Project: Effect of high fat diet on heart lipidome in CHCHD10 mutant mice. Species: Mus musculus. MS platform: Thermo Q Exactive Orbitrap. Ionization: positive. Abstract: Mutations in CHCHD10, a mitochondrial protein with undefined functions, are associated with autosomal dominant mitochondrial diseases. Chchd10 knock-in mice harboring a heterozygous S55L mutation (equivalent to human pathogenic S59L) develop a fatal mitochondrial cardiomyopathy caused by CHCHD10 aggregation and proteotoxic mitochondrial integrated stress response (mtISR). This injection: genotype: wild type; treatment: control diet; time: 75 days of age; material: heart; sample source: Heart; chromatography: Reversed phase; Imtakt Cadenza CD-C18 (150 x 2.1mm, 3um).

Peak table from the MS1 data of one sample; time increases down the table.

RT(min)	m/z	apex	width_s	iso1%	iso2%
19.38	1161.7309	2.1e6	8	74	-
19.38	1178.7619	1.9e6	10	75	45
19.40	337.2730	5.8e6	18	23	-
19.40	804.6250	5.2e6	12	53	15
19.40	709.5592	8.1e5	10	-	-
19.40	805.5930	7.5e5	7	-	-
19.40	339.2889	6.3e5	6	-	-
19.42	764.5608	4.1e6	7	57	-
19.42	895.6897	3.9e6	9	61	25
19.42	690.5766	2.3e6	12	-	-
19.42	795.6705	1.4e6	6	-	-
19.42	628.5499	8.9e5	6	-	-
19.42	891.6615	8.2e5	16	-	-
19.42	311.2574	6.6e5	14	-	-
19.44	881.6755	1.6e6	9	64	-
19.46	832.5219	4.4e6	12	41	22
19.46	793.6314	2.7e6	22	-	-
19.46	756.5827	1.6e6	9	-	-
19.46	790.5330	8.5e5	5	-	-
19.46	809.6252	7.1e5	13	-	-
19.47	629.5510	1.6e6	9	37	-
19.47	846.6347	1.5e6	7	46	-
19.47	708.5560	1.4e6	10	-	-
19.49	876.6443	3.2e6	8	58	-
19.49	732.5513	2.1e6	12	52	-
19.51	524.5763	1.4e6	9	38	-
19.51	736.5752	1.1e6	7	-	-
19.51	832.5830	7.5e5	5	-	-
19.51	633.5791	5.3e5	6	-	-
19.53	716.5951	2.9e6	12	48	-
19.53	639.4960	2.1e6	6	-	-
19.53	655.4685	1.7e6	5	-	-
19.53	738.5828	1.4e6	7	-	-
19.53	804.5481	1.2e6	5	-	-
19.53	848.2714	9.8e5	7	-	-
19.53	641.5481	6.9e5	5	-	-
19.55	617.5124	6.0e6	8	47	-
19.55	676.5259	4.9e6	9	40	-
19.55	960.7682	3.3e6	9	75	-
19.55	708.5099	2.9e6	9	57	-
19.55	707.4901	1.2e6	6	-	-
19.57	774.5421	5.9e6	12	55	-
19.57	736.5435	5.7e6	8	50	15
19.57	723.5090	4.9e6	8	49	-
19.57	918.6834	2.9e6	9	58	-
19.57	607.3900	2.0e6	10	-	-
19.57	1186.7638	1.4e6	6	-	-
19.57	721.5045	1.1e6	6	-	-
19.57	722.5279	9.2e5	6	-	-
19.57	747.6357	8.8e5	5	-	-
19.57	853.6800	7.8e5	6	-	-
19.57	734.6014	7.2e5	7	-	-
19.59	748.5609	3.3e6	10	63	-
19.61	611.5402	1.9e6	9	63	-
19.61	710.5684	1.3e6	12	-	-
19.61	392.2911	3.9e5	12	-	-
19.63	800.5535	2.8e6	16	65	-
19.63	791.5820	8.3e5	10	-	-
19.63	484.2817	5.4e5	6	-	-
19.65	490.4248	2.3e6	16	27	-
19.65	502.2914	4.3e5	9	-	-
19.67	473.3980	3.7e6	10	22	-
19.67	800.1036	2.2e6	12	-	-
19.69	826.5719	5.1e6	20	58	-
19.71	788.7343	3.6e6	14	-	-
19.72	704.5530	3.6e6	21	42	-
19.72	846.6646	1.2e6	12	-	-
19.72	540.5334	1.1e6	6	-	-
19.76	844.6057	3.2e6	9	-	-
19.78	847.6667	9.7e5	5	-	-
19.78	718.5722	6.9e5	14	-	-
19.80	655.5647	1.8e6	8	-	-
19.80	780.6265	1.4e6	9	-	-
19.80	806.6410	1.2e6	12	-	-
19.82	755.5776	5.5e6	12	34	-
19.82	818.5613	3.5e6	13	54	-
19.82	833.6501	2.4e6	16	61	-
19.82	625.5181	1.6e6	12	-	-
19.82	670.1863	7.5e5	7	-	-
19.84	611.1839	7.5e5	15	-	-
19.84	633.5797	5.8e5	7	-	-
19.86	734.6045	2.8e6	9	44	-
19.86	641.5135	2.4e6	9	40	-
19.86	868.6043	1.5e6	10	-	-
19.86	842.5648	1.4e6	9	29	-
19.86	872.6503	1.1e6	8	64	-
19.86	587.5390	9.8e5	6	-	-
19.86	815.5332	6.5e5	6	-	-
19.88	750.5378	4.8e6	12	55	-
19.88	916.7437	3.5e6	8	47	20
19.88	860.6126	1.1e6	17	-	-
19.88	775.6036	1.0e6	16	-	-
19.88	643.5285	8.9e5	10	67	-
19.88	766.5110	5.7e5	7	-	-
19.88	385.2731	5.5e5	9	-	-
19.88	626.5220	5.0e5	10	-	-
19.88	560.4705	4.5e5	6	-	-
19.90	663.4950	4.5e6	9	51	29
19.90	679.4688	2.2e6	9	-	-
19.90	313.2730	1.8e6	10	13	-
